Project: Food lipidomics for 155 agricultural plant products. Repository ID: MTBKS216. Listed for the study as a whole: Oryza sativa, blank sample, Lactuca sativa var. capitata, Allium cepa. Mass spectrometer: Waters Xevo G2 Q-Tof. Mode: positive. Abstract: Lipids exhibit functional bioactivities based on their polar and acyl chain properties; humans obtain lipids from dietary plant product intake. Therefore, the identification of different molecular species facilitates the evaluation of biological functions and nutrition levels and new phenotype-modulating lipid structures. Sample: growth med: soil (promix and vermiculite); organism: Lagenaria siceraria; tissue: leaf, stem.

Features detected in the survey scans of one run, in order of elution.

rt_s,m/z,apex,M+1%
231,1520.0366,5.2e2,-
236,147.9302,6.0e2,-
236,848.5836,5.7e2,-
238,184.0736,1.0e3,-
240,1484.0746,8.9e2,-
240,707.5284,7.1e2,-
240,866.5806,5.6e2,-
242,1508.1126,1.4e3,-
244,690.5050,1.2e3,-
246,322.2674,1.3e3,-
246,850.6043,1.3e3,-
246,755.5086,6.8e2,-
248,313.2777,8.3e2,-
248,712.4883,4.7e2,-
251,869.6494,1.3e3,-
251,758.1668,8.9e2,-
253,1514.1366,7.0e2,-
253,602.5212,6.5e2,-
253,601.5021,5.7e2,-
255,921.5626,1.1e3,-
255,392.7721,8.5e2,-
255,906.5411,5.8e2,-
257,556.5328,1.1e3,-
259,689.4955,1.4e3,-
259,939.5086,1.3e3,-
259,1569.1411,7.6e2,-
259,149.0246,4.1e2,-
261,785.4602,1.3e3,-
261,688.4869,8.9e2,-
261,170.1310,5.1e2,-
261,827.5999,4.4e2,-
263,903.5672,1.1e3,-
263,576.5043,7.8e2,-
263,190.9562,6.1e2,-
263,836.6312,4.2e2,-
266,814.5755,7.4e2,-
266,815.5585,4.3e2,-
268,801.6169,8.0e2,-
268,567.4173,4.1e2,-
270,792.5458,4.1e2,-
